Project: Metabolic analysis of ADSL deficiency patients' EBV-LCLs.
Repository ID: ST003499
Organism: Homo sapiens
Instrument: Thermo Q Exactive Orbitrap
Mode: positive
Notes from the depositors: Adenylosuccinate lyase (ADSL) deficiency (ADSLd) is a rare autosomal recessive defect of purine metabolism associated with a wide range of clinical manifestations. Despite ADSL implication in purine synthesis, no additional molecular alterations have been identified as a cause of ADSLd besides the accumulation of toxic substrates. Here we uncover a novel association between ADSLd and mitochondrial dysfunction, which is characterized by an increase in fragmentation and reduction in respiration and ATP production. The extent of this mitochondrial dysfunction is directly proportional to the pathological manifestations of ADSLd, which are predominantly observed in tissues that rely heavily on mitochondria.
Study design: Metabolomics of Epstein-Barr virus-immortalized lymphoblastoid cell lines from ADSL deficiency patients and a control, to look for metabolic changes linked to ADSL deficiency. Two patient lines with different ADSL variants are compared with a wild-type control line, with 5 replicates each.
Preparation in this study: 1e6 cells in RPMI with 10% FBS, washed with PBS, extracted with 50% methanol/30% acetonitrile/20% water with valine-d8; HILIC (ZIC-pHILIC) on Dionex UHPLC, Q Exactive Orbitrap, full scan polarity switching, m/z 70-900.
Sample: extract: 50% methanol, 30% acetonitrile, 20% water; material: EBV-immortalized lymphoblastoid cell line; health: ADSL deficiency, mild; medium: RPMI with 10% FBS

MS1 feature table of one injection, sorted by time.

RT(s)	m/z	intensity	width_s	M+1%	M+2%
1049	621.569	9.6e4	18	-	-
1051	98.984	3.8e5	6	-	-
1055	140.071	9.1e4	39	-	-
1056	98.984	3.7e5	5	-	-
1056	143.040	1.8e5	135	-	-
1058	621.443	1.0e5	15	-	-
1058	621.318	9.9e4	9	-	-
1062	212.085	1.7e5	39	-	-
1063	709.647	8.5e4	10	-	-
1067	167.082	8.0e4	14	-	-
1068	225.148	7.9e4	238	-	-
1070	179.010	8.4e4	16	-	-
1072	122.006	8.4e4	28	-	-
1074	137.984	4.5e5	51	-	-
1074	167.080	1.1e5	46	-	-
1075	96.957	1.5e5	43	-	-
1077	177.976	8.3e4	28	-	-
1078	305.157	1.4e5	29	-	-
1078	243.120	9.9e4	29	-	-
1079	273.167	3.2e5	32	-	-
1079	136.950	2.8e5	28	-	-
1079	310.207	2.0e5	25	-	-
1079	128.964	1.2e5	8	-	-
1079	352.984	8.9e4	8	-	-
1081	104.008	2.7e5	8	-	-
1081	186.944	2.3e5	23	-	-
1081	349.183	1.4e5	16	-	-
1081	183.975	8.5e4	19	-	-
1081	117.139	7.9e4	126	-	-
1082	212.033	7.7e5	15	-	-
1082	128.970	5.0e5	14	-	-
1082	226.904	2.7e5	16	-	-
1082	166.975	2.3e5	15	-	-
1082	168.938	1.9e5	14	-	-
1082	128.911	1.8e5	14	-	-
1082	226.936	1.8e5	19	-	-
1082	261.131	1.5e5	28	-	-
1082	180.964	1.5e5	23	-	-
1082	242.914	1.4e5	20	-	-
1082	292.908	1.3e5	15	-	-
1082	154.947	9.2e4	11	-	-
1083	128.968	8.9e5	10	-	-
1083	128.962	5.1e5	9	-	-
1083	128.940	3.6e5	8	-	-
1083	203.956	3.2e5	30	-	-
1083	128.995	2.6e5	8	-	-
1083	256.059	2.6e5	18	-	-
1083	128.945	2.5e5	10	-	-
1083	128.977	1.8e5	8	-	-
1083	128.930	1.3e5	8	-	-
1083	782.774	1.2e5	11	-	-
1083	234.953	9.7e4	8	-	-
1083	352.875	8.9e4	10	-	-
1083	208.002	8.2e4	10	-	-
1084	202.922	9.1e5	25	-	-
1084	169.980	7.9e5	18	-	-
1084	552.810	5.2e5	11	-	-
1084	215.125	5.0e5	34	-	-
1084	676.811	4.3e5	11	-	-
1084	698.792	3.0e5	11	-	-
1084	822.794	2.8e5	10	-	-
1084	862.811	2.1e5	11	-	-
1084	252.025	1.5e5	13	-	-
1084	592.802	1.4e5	11	-	-
1084	685.828	1.3e5	9	-	-
1084	142.967	1.2e5	14	-	-
1084	350.230	1.1e5	25	-	-
1084	853.794	1.0e5	6	-	-
1084	643.837	8.7e4	9	-	-
1086	654.829	7.5e5	13	15	-
1086	800.811	7.2e5	11	6	-
1086	209.972	5.5e5	15	-	-
1086	778.830	5.3e5	13	7	-
1086	592.828	5.0e5	13	-	-
1086	104.008	4.7e5	11	-	-
1086	738.811	4.6e5	11	-	-
1086	530.829	4.5e5	13	-	-
1086	884.794	3.5e5	11	-	-
1086	614.811	3.3e5	11	-	-
1086	308.886	3.1e5	18	-	-
1086	420.867	2.9e5	10	-	-
1086	102.974	2.6e5	13	-	-
1086	173.078	2.5e5	30	-	-
1086	186.957	2.4e5	18	-	-
1086	140.068	1.7e5	25	-	-
1086	658.774	1.6e5	11	-	-
1086	253.962	1.4e5	13	-	-
1086	171.099	1.2e5	15	-	-
1086	769.810	1.2e5	9	-	-
1086	709.791	1.1e5	9	-	-
1086	302.905	1.0e5	11	-	-
1086	296.051	9.3e4	16	-	-
1086	804.757	9.0e4	10	-	-
1087	314.902	8.3e5	13	-	-
1087	508.847	7.1e5	13	-	-
1087	486.838	6.5e5	11	-	-
1087	268.893	4.7e5	21	-	-
1087	162.929	3.3e5	28	-	-
1087	354.895	2.7e5	13	-	-
1087	348.990	2.5e5	29	-	-
